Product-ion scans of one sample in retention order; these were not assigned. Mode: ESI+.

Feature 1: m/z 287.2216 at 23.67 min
128.001 = 4.1
141.985 = 2.7
144.933 = 3.1
159.141 = 2.7
162.918 = 4.4
176.915 = 2.2
199.147 = 2.3
203.038 = 2.5
205.152 = 2.3
212.981 = 2.1
215.145 = 3.2
217.233 = 2.1
223.208 = 2.6
226.997 = 7.1
228.116 = 4.3
228.988 = 2.5
241.145 = 4.7
243.095 = 6.5
245.120 = 6.0
250.964 = 4.8
255.230 = 2.1
257.244 = 2.5
259.065 = 5.9
269.156 = 100.0
270.109 = 12.4
287.221 = 14.3

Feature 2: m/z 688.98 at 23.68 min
310.075 = 8.8
328.823 = 11.9
334.957 = 7.3
344.016 = 17.8
349.234 = 12.2
377.363 = 6.4
452.057 = 12.2
463.206 = 5.9
483.270 = 13.9
501.453 = 21.0
510.480 = 15.0
515.373 = 6.4
521.348 = 11.5
529.078 = 16.1
532.367 = 8.3
542.115 = 12.1
549.611 = 6.1
567.699 = 11.5
581.247 = 12.0
601.394 = 12.7
602.601 = 13.7
613.280 = 7.4
624.360 = 8.3
627.288 = 6.7
634.279 = 6.1
643.451 = 18.6
644.204 = 7.5
644.722 = 4.8
645.546 = 39.8
652.114 = 45.9
653.200 = 30.8
660.455 = 5.8
670.135 = 47.0
670.705 = 7.8
671.247 = 100.0
672.043 = 18.2

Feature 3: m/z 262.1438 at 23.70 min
145.954 = 12.1
188.086 = 2.7
202.097 = 29.7
203.125 = 9.2
206.056 = 100.0
207.191 = 6.6
216.171 = 3.1
220.093 = 2.8
230.142 = 3.2
234.104 = 2.5
244.170 = 16.7
245.069 = 4.0
247.080 = 48.2
248.117 = 5.3

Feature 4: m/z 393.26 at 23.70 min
139.140 = 4.5
149.122 = 3.7
165.015 = 3.1
219.158 = 8.0
221.098 = 64.6
236.984 = 7.0
249.013 = 4.5
252.158 = 2.4
264.983 = 100.0
266.204 = 5.5
267.160 = 3.0
281.187 = 2.9
288.755 = 4.0
293.088 = 3.7
298.262 = 3.6
305.184 = 2.1
311.291 = 2.8
312.021 = 3.0
313.108 = 2.4
319.110 = 3.4
329.167 = 2.2
331.204 = 5.3
333.298 = 8.3
335.236 = 2.7
338.292 = 2.1
343.667 = 3.8
347.160 = 55.0
348.044 = 4.6
349.420 = 2.2
357.161 = 6.7
361.390 = 2.6
365.359 = 8.5
375.133 = 57.8
393.257 = 28.0

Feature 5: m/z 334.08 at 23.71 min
260.274 = 4.6
270.117 = 4.7
272.104 = 5.5
273.194 = 9.1
274.216 = 4.5
275.961 = 4.8
277.145 = 4.4
280.186 = 100.0
288.346 = 7.7
289.199 = 10.7
290.093 = 16.0
297.008 = 5.7
298.129 = 12.4
301.176 = 8.8
302.124 = 8.3
306.095 = 30.4
315.105 = 25.0
316.099 = 82.4
317.216 = 11.7

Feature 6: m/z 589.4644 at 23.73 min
225.007 = 2.4
235.180 = 2.1
237.081 = 5.1
293.101 = 18.7
313.093 = 24.8
315.313 = 2.3
331.013 = 4.5
336.856 = 2.2
380.217 = 3.2
395.161 = 2.3
433.325 = 3.4
445.145 = 2.9
459.283 = 24.2
460.227 = 2.1
467.756 = 2.4
476.868 = 9.8
477.422 = 4.3
488.372 = 2.2
515.239 = 22.0
544.609 = 4.0
545.240 = 100.0
547.368 = 9.6
571.275 = 58.7
571.782 = 11.8
572.306 = 7.1

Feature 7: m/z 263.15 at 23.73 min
146.009 = 14.1
146.961 = 4.1
159.993 = 2.9
161.052 = 2.8
171.065 = 2.7
188.038 = 4.0
189.042 = 2.0
191.189 = 2.5
193.094 = 2.9
202.058 = 29.8
203.189 = 27.4
203.986 = 4.1
206.020 = 100.0
207.114 = 54.2
217.101 = 3.3
218.072 = 2.2
220.936 = 4.5
231.058 = 3.3
235.134 = 2.4
245.082 = 30.9
246.093 = 3.3
247.066 = 58.7
248.085 = 30.9

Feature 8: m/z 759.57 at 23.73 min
263.128 = 9.9
280.183 = 15.7
327.009 = 15.9
351.031 = 7.2
423.059 = 16.3
429.141 = 36.3
437.125 = 9.9
459.113 = 13.5
463.348 = 17.5
493.143 = 13.7
576.727 = 26.2
590.782 = 35.0
609.500 = 11.3
617.117 = 20.2
631.230 = 72.5
632.277 = 10.7
634.371 = 13.4
644.029 = 36.6
649.309 = 23.7
659.078 = 12.6
661.338 = 39.2
668.677 = 33.3
670.785 = 11.4
686.374 = 11.0
686.957 = 11.1
698.712 = 6.1
699.643 = 23.7
701.288 = 8.2
703.483 = 18.2
710.855 = 38.0
715.205 = 41.6
716.533 = 5.0
722.885 = 6.3
740.897 = 100.0
741.626 = 18.0
742.174 = 19.8

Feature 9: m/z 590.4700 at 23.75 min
181.013 = 2.7
218.962 = 6.4
238.160 = 3.2
293.055 = 16.2
294.152 = 6.4
313.248 = 2.6
328.227 = 3.0
331.191 = 3.5
365.429 = 3.7
380.398 = 3.0
433.069 = 3.8
434.488 = 5.0
447.249 = 2.2
450.276 = 4.3
459.249 = 8.4
460.311 = 18.4
478.318 = 3.5
502.224 = 2.6
515.295 = 6.9
516.149 = 15.6
516.722 = 5.8
545.242 = 25.2
546.286 = 100.0
546.940 = 5.2
547.578 = 4.2
548.615 = 18.6
553.686 = 2.5
554.375 = 4.0
555.681 = 2.2
563.454 = 3.6
571.140 = 2.6
572.116 = 39.9
572.720 = 19.7
573.402 = 12.7

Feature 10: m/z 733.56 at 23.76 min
281.082 = 30.2
299.179 = 42.9
318.284 = 11.8
340.990 = 37.1
371.241 = 39.3
439.333 = 6.0
449.038 = 24.3
455.269 = 53.1
460.947 = 14.1
469.167 = 4.6
479.026 = 12.6
494.992 = 43.1
517.120 = 23.5
545.093 = 66.5
547.365 = 12.0
548.116 = 17.7
588.368 = 27.7
622.344 = 61.4
633.256 = 42.1
650.196 = 18.7
651.827 = 93.0
653.583 = 5.7
669.960 = 27.9
673.101 = 38.2
687.122 = 34.4
694.648 = 47.8
697.167 = 7.9
715.272 = 39.2
716.483 = 32.3
720.050 = 100.0

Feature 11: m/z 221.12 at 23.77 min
95.038 = 4.5
97.013 = 2.0
121.052 = 4.6
133.053 = 4.6
134.979 = 5.8
137.094 = 3.3
150.085 = 2.6
161.141 = 34.5
162.044 = 5.6
163.135 = 14.9
165.027 = 23.8
165.806 = 2.1
175.120 = 6.9
176.029 = 3.1
177.177 = 5.8
178.040 = 5.6
179.059 = 7.0
191.032 = 3.1
192.096 = 2.2
193.123 = 12.9
202.025 = 17.4
202.956 = 100.0
204.223 = 23.3
204.987 = 7.8

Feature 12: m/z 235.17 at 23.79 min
95.056 = 2.0
137.080 = 2.3
164.994 = 6.4
167.017 = 3.7
175.079 = 2.3
179.045 = 100.0
189.047 = 2.8
193.035 = 2.5
207.118 = 3.9
217.127 = 20.5

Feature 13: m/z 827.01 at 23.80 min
251.954 = 18.8
381.414 = 15.3
484.140 = 59.0
502.250 = 4.9
523.956 = 7.9
533.328 = 32.7
545.618 = 8.6
554.052 = 9.5
571.281 = 14.2
594.288 = 7.6
609.025 = 9.1
637.541 = 6.3
652.500 = 2.9
747.121 = 6.0
750.917 = 3.4
764.821 = 54.2
765.463 = 12.1
773.190 = 9.8
781.469 = 7.8
782.379 = 37.0
783.088 = 33.1
788.299 = 10.3
790.450 = 16.7
790.990 = 34.2
808.753 = 100.0
809.364 = 21.1

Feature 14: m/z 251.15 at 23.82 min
149.079 = 2.5
167.026 = 12.8
177.118 = 2.2
179.214 = 2.5
181.141 = 4.4
191.194 = 10.3
195.046 = 24.2
200.144 = 6.6
205.164 = 10.8
209.103 = 2.8
215.103 = 3.4
218.150 = 3.0
222.102 = 2.1
223.070 = 100.0
232.159 = 2.1
233.081 = 28.8

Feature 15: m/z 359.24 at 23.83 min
132.884 = 5.4
147.133 = 6.0
175.040 = 6.1
188.970 = 5.6
217.000 = 5.4
219.245 = 12.5
230.235 = 12.8
232.161 = 9.0
243.203 = 13.6
253.019 = 11.5
256.980 = 8.2
259.157 = 7.1
261.119 = 5.2
277.100 = 7.8
278.177 = 5.3
278.923 = 7.0
289.114 = 16.4
297.273 = 9.7
299.157 = 6.4
301.151 = 5.9
302.127 = 8.2
310.179 = 5.1
313.231 = 27.9
314.299 = 7.2
315.315 = 26.4
316.279 = 11.8
317.181 = 7.3
321.395 = 5.5
323.323 = 20.6
327.330 = 13.1
329.214 = 8.5
331.208 = 5.2
332.176 = 5.7
340.144 = 15.2
341.075 = 100.0
342.356 = 20.7

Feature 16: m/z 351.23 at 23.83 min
151.033 = 6.1
153.145 = 2.5
188.177 = 4.0
189.983 = 2.7
203.111 = 5.6
223.189 = 4.9
224.053 = 3.4
232.989 = 4.3
235.235 = 4.1
245.182 = 2.4
247.203 = 5.2
251.093 = 10.6
254.284 = 5.1
260.302 = 2.7
271.083 = 7.7
277.267 = 7.1
279.307 = 10.0
283.339 = 2.7
290.362 = 6.5
291.293 = 5.9
292.960 = 4.5
295.181 = 5.1
297.188 = 32.1
303.171 = 2.4
304.067 = 8.7
305.217 = 24.4
307.065 = 7.4
308.175 = 2.6
309.292 = 6.4
315.107 = 22.3
319.106 = 5.0
323.970 = 2.4
327.809 = 4.5
333.078 = 100.0
333.774 = 5.9
336.191 = 4.5

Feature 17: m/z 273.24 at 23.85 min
135.054 = 2.8
145.181 = 11.6
153.996 = 3.8
163.002 = 5.1
164.948 = 3.9
171.017 = 9.8
171.974 = 6.7
172.890 = 5.0
174.862 = 2.7
177.175 = 5.4
181.980 = 3.0
188.990 = 3.5
190.183 = 2.8
191.051 = 12.3
200.957 = 6.8
202.002 = 7.0
203.100 = 4.7
205.246 = 12.7
208.982 = 3.7
213.142 = 35.4
214.266 = 10.4
215.180 = 10.2
217.203 = 4.5
227.121 = 18.8
229.019 = 14.1
230.080 = 21.6
231.097 = 31.5
232.011 = 4.9
237.160 = 13.5
239.264 = 2.6
241.141 = 3.9
245.219 = 24.2
255.115 = 100.0
256.117 = 32.5
258.239 = 2.4
259.118 = 3.3

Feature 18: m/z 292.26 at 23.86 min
128.072 = 2.3
162.799 = 2.1
166.113 = 3.8
187.119 = 2.6
188.144 = 2.2
195.033 = 2.4
202.170 = 2.4
219.159 = 100.0
227.879 = 3.1
236.162 = 2.1
242.254 = 2.3
246.226 = 5.0
247.024 = 4.3
248.055 = 3.5
249.222 = 2.5
250.094 = 4.4
251.305 = 4.8
255.946 = 6.6
260.139 = 2.8
264.251 = 2.8
265.038 = 3.7
274.048 = 32.2
275.191 = 14.0
277.273 = 2.1

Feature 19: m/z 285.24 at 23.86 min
143.062 = 2.2
153.152 = 2.8
159.059 = 2.4
168.022 = 2.5
170.961 = 2.6
181.147 = 2.5
183.046 = 3.0
186.228 = 2.6
195.199 = 2.5
197.104 = 5.4
201.223 = 2.6
202.213 = 3.3
208.190 = 3.8
211.209 = 2.9
211.989 = 3.2
215.143 = 4.4
220.943 = 3.1
222.958 = 3.0
225.262 = 9.8
226.201 = 3.8
227.075 = 6.9
229.266 = 6.2
234.990 = 4.6
237.145 = 2.3
239.176 = 14.6
240.138 = 9.3
241.168 = 5.8
242.166 = 8.9
243.191 = 20.7
244.995 = 3.2
249.310 = 6.1
253.106 = 4.5
257.051 = 18.1
258.266 = 3.1
267.043 = 100.0
268.036 = 14.0

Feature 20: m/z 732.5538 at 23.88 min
319.118 = 2.8
391.952 = 5.1
399.457 = 7.1
464.841 = 13.8
476.346 = 6.8
480.069 = 8.1
481.302 = 4.9
525.252 = 4.9
529.368 = 2.7
538.310 = 14.6
544.901 = 9.6
547.037 = 4.6
572.059 = 3.5
573.055 = 11.9
604.300 = 11.4
605.889 = 3.1
612.071 = 16.1
613.028 = 4.2
633.091 = 32.2
642.366 = 3.9
645.444 = 4.1
670.227 = 8.4
688.262 = 13.8
689.134 = 16.2
694.562 = 16.9
696.334 = 19.0
700.909 = 6.0
714.235 = 100.0
714.905 = 17.0

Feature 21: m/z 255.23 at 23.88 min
123.161 = 3.0
128.888 = 3.9
135.101 = 2.4
149.066 = 2.1
153.066 = 5.2
157.114 = 5.3
171.180 = 7.3
181.236 = 2.2
183.993 = 2.2
185.011 = 5.7
194.965 = 5.6
196.212 = 4.2
199.129 = 3.4
209.205 = 5.7
213.111 = 8.0
219.168 = 25.8
227.162 = 3.9
237.072 = 100.0
238.005 = 4.8
239.840 = 2.2

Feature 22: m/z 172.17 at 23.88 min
59.951 = 4.9
88.934 = 13.0
89.989 = 7.0
111.955 = 8.0
113.089 = 9.3
116.142 = 39.7
121.995 = 2.9
126.085 = 4.1
130.066 = 100.0
130.995 = 10.6
140.143 = 2.1
144.148 = 7.1
153.903 = 27.9
157.090 = 4.1

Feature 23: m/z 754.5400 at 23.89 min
437.518 = 6.8
448.051 = 3.8
454.112 = 10.4
464.469 = 7.6
467.208 = 3.6
470.227 = 6.9
481.334 = 6.3
489.018 = 9.0
513.531 = 6.1
514.521 = 13.5
527.669 = 3.7
569.935 = 8.5
570.833 = 3.9
571.433 = 19.3
590.611 = 4.5
593.168 = 7.6
598.399 = 5.0
612.223 = 6.1
621.416 = 3.0
625.008 = 6.0
626.378 = 12.3
650.120 = 5.8
673.448 = 5.2
692.310 = 6.3
695.432 = 100.0
708.350 = 11.5
710.367 = 10.9
717.809 = 5.8
719.489 = 6.7
722.519 = 7.8
725.391 = 5.0
725.956 = 10.5
734.506 = 6.6
736.140 = 33.0
737.054 = 5.7
745.711 = 12.4

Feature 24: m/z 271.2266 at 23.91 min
132.906 = 3.5
143.024 = 3.2
156.937 = 3.3
169.163 = 2.8
171.056 = 2.3
173.121 = 3.2
183.074 = 4.1
186.207 = 2.1
193.174 = 2.7
197.088 = 4.9
201.095 = 3.3
211.217 = 4.6
214.863 = 3.2
217.139 = 15.8
225.245 = 9.4
227.034 = 3.6
229.162 = 5.3
235.145 = 71.4
243.227 = 5.8
253.066 = 100.0
254.016 = 5.2

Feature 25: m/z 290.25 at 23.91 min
88.041 = 3.4
91.027 = 2.8
93.054 = 3.6
95.014 = 19.8
107.042 = 7.6
120.966 = 38.8
133.140 = 7.8
135.007 = 53.4
149.130 = 3.2
158.932 = 4.1
164.912 = 3.0
166.159 = 3.9
175.144 = 24.7
177.110 = 100.0
182.029 = 3.2
203.101 = 7.4
204.194 = 6.0
217.070 = 3.7
219.997 = 2.8
223.097 = 3.7
228.287 = 5.8
230.038 = 3.8
231.119 = 3.1
232.122 = 5.0
235.912 = 2.6
243.953 = 8.5
246.129 = 3.1
247.128 = 3.1
247.825 = 4.3
254.155 = 14.2
258.075 = 13.3
262.143 = 5.4
263.119 = 5.1
272.079 = 56.1
273.123 = 23.0
288.094 = 3.2

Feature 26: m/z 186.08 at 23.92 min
83.961 = 2.6
98.032 = 4.0
111.973 = 2.4
126.008 = 27.6
126.985 = 9.1
138.078 = 10.9
141.946 = 4.9
143.949 = 30.5
145.098 = 2.9
150.957 = 3.1
153.880 = 3.0
156.055 = 4.6
159.139 = 3.5
167.899 = 100.0
169.023 = 3.5
171.064 = 4.4
171.979 = 2.4
186.079 = 23.5

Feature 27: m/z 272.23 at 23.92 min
122.975 = 2.6
126.169 = 3.1
144.137 = 2.1
158.171 = 10.4
165.167 = 4.4
168.899 = 3.0
171.080 = 2.6
172.118 = 2.0
185.142 = 2.8
188.042 = 2.4
198.111 = 3.9
204.035 = 2.3
208.120 = 2.1
211.923 = 10.0
212.865 = 6.6
213.977 = 6.1
215.141 = 7.6
216.254 = 8.1
217.046 = 3.6
218.194 = 6.9
225.821 = 10.9
226.972 = 10.0
227.960 = 9.9
230.182 = 11.8
236.028 = 55.5
240.217 = 3.7
241.925 = 5.0
244.174 = 15.0
245.208 = 6.8
254.055 = 100.0
255.209 = 20.5
257.118 = 6.7

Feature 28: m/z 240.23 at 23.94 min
93.090 = 2.2
100.105 = 2.8
111.078 = 55.3
128.121 = 10.0
130.070 = 100.0
145.837 = 2.0
156.182 = 3.3
170.955 = 2.1
194.108 = 4.9
197.148 = 2.1
198.189 = 3.3
212.113 = 4.4
213.119 = 3.1
222.145 = 22.7
223.039 = 11.2
224.995 = 3.4

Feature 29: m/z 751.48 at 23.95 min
317.269 = 8.5
418.113 = 2.3
463.291 = 2.0
491.034 = 2.1
507.329 = 6.8
525.513 = 2.7
548.957 = 2.9
550.151 = 3.6
551.230 = 100.0
551.860 = 2.3
604.972 = 5.2
608.898 = 3.1
668.880 = 2.3
689.387 = 5.3
691.743 = 3.4
706.208 = 3.0
707.014 = 3.1
714.151 = 3.7
719.424 = 4.0
733.221 = 10.8
734.235 = 2.9

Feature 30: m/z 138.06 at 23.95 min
94.042 = 1.4
95.888 = 56.2
97.119 = 2.8
109.959 = 19.3
110.931 = 7.0
120.042 = 16.9
121.023 = 18.8
138.062 = 100.0

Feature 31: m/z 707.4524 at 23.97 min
440.224 = 6.8
463.292 = 9.4
507.210 = 100.0
507.780 = 4.7
551.237 = 5.9
553.169 = 11.4
557.411 = 5.2
563.212 = 15.6
579.391 = 22.8
608.033 = 5.2
619.253 = 11.8
622.965 = 5.9
634.930 = 5.2
647.150 = 11.8
663.348 = 6.6
665.905 = 7.1
688.963 = 31.3

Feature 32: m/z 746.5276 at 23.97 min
213.117 = 6.9
220.901 = 15.9
271.197 = 5.2
308.866 = 14.4
315.242 = 10.9
327.011 = 10.5
333.116 = 7.1
352.170 = 8.8
354.035 = 6.2
364.673 = 11.4
435.250 = 2.2
435.963 = 17.4
476.413 = 21.0
498.370 = 9.1
501.206 = 4.4
507.020 = 26.1
514.530 = 9.0
535.250 = 2.2
549.143 = 10.3
575.497 = 12.1
580.842 = 10.6
619.172 = 20.5
620.324 = 9.9
636.167 = 2.2
683.989 = 9.9
692.737 = 53.2
696.568 = 15.6
699.984 = 12.9
702.394 = 62.5
710.287 = 33.9
711.374 = 6.2
728.510 = 66.7
729.149 = 100.0
729.795 = 7.2

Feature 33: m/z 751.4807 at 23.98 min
365.970 = 18.5
388.332 = 9.4
404.038 = 7.5
405.118 = 6.0
444.833 = 2.8
452.077 = 18.1
456.112 = 11.0
464.297 = 21.7
498.720 = 17.1
551.519 = 54.6
552.575 = 100.0
559.129 = 10.7
571.156 = 24.9
580.453 = 16.8
606.148 = 14.5
607.386 = 7.1
610.198 = 6.0
623.830 = 19.9
625.253 = 23.4
626.069 = 23.1
643.448 = 16.3
649.429 = 13.4
662.424 = 32.6
688.567 = 32.4
689.286 = 12.4
693.566 = 37.3
704.315 = 12.8
706.772 = 29.3
709.429 = 19.6
715.224 = 17.1
716.113 = 4.8
717.079 = 18.6
720.370 = 6.7
723.026 = 10.8
734.302 = 8.6
735.327 = 37.7

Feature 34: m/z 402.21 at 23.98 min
260.300 = 4.2
273.074 = 4.0
278.252 = 5.8
292.250 = 22.0
310.333 = 20.5
313.992 = 3.9
316.136 = 2.6
331.950 = 3.3
343.016 = 5.2
346.074 = 12.2
348.009 = 20.0
352.020 = 26.7
356.131 = 4.2
357.236 = 3.1
358.094 = 3.6
358.974 = 2.9
365.860 = 7.5
366.382 = 3.6
369.982 = 11.5
383.395 = 7.3
384.144 = 100.0

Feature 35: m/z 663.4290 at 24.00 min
356.319 = 4.9
389.385 = 3.1
419.273 = 12.5
431.403 = 3.1
463.263 = 100.0
464.334 = 10.7
487.401 = 2.2
490.268 = 7.1
491.394 = 2.9
518.348 = 2.6
535.365 = 5.5
551.201 = 3.5
569.560 = 2.1
575.366 = 6.1
577.335 = 4.4
580.811 = 2.7
589.515 = 3.0
601.074 = 3.1
609.835 = 2.8
617.343 = 5.0
619.249 = 6.0
620.772 = 6.0
627.133 = 12.4
630.926 = 4.5
645.035 = 21.1
645.561 = 4.9
646.214 = 5.2

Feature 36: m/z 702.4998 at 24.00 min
227.171 = 96.4
246.123 = 2.7
295.282 = 3.0
309.058 = 4.4
315.317 = 3.8
358.919 = 8.9
394.244 = 2.3
400.989 = 2.7
402.759 = 2.3
403.270 = 6.3
446.933 = 5.1
459.030 = 2.2
469.114 = 2.5
486.377 = 5.5
506.371 = 2.1
509.373 = 2.9
515.952 = 3.1
525.444 = 2.3
538.341 = 2.7
546.212 = 2.2
556.501 = 3.2
557.308 = 3.6
559.362 = 3.9
569.477 = 3.8
575.433 = 8.5
596.801 = 3.1
623.240 = 2.4
624.038 = 2.3
628.280 = 5.0
641.530 = 2.2
658.690 = 14.7
659.638 = 5.4
662.314 = 6.3
666.399 = 4.0
684.087 = 7.1
685.147 = 100.0

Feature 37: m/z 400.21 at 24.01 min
278.293 = 7.6
292.288 = 7.5
310.207 = 11.3
314.160 = 4.2
327.910 = 3.6
332.014 = 2.5
346.038 = 27.8
349.123 = 3.4
350.075 = 19.6
354.873 = 2.2
364.221 = 3.3
368.148 = 3.3
372.121 = 2.4
382.061 = 100.0
383.268 = 3.8

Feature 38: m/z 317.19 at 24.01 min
179.102 = 8.2
185.144 = 5.4
187.153 = 6.8
203.190 = 13.0
211.271 = 6.4
212.236 = 19.6
213.034 = 7.8
214.070 = 5.3
215.128 = 19.7
217.131 = 14.1
219.230 = 5.7
221.154 = 5.5
228.000 = 12.1
229.095 = 55.0
231.183 = 10.4
233.183 = 6.1
237.183 = 12.2
239.299 = 5.5
241.306 = 6.1
243.060 = 33.1
245.141 = 18.1
247.025 = 9.9
251.123 = 10.0
255.094 = 19.6
256.160 = 5.4
257.007 = 43.1
259.103 = 12.3
261.212 = 15.6
266.276 = 28.4
268.153 = 19.8
270.081 = 22.7
271.112 = 61.3
281.022 = 5.4
285.132 = 4.7
299.122 = 100.0
300.225 = 5.3

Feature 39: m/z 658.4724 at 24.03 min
227.149 = 82.5
271.293 = 5.2
353.226 = 3.1
359.277 = 6.7
402.956 = 7.0
415.207 = 4.6
416.153 = 2.7
445.322 = 3.2
446.919 = 2.1
450.082 = 5.3
524.982 = 3.9
551.541 = 4.8
553.169 = 2.4
577.430 = 3.7
586.209 = 3.7
597.100 = 2.4
605.730 = 4.8
611.932 = 4.6
613.240 = 4.3
622.205 = 5.0
623.076 = 7.7
626.094 = 6.3
630.057 = 6.1
640.037 = 19.9
641.185 = 100.0
641.765 = 2.1
648.582 = 3.8

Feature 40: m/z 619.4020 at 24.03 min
331.413 = 9.0
366.167 = 6.3
393.283 = 10.8
419.070 = 100.0
420.449 = 8.7
443.273 = 4.5
498.244 = 4.3
500.140 = 4.7
521.211 = 5.4
531.263 = 6.9
538.383 = 4.7
560.148 = 4.8
575.487 = 15.4
576.250 = 6.0
583.348 = 16.3
587.289 = 14.3
591.565 = 7.5
599.815 = 6.1
601.040 = 24.5

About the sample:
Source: Spheciospongia vesparium
Acquired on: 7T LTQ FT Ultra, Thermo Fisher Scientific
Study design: Dissolved organic matter in reef seawater was profiled to test how sponge metabolism changes its composition. Seawater entering (inhalant) and exiting (exhalent) two Caribbean sponge species was compared with off reef seawater.
This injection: method: reverse phase LC, positive ESI, FT-ICR; treatment: exhalent seawater; setting: near-shore hard bottom reef; material: seawater dissolved organic matter extract
Dataset: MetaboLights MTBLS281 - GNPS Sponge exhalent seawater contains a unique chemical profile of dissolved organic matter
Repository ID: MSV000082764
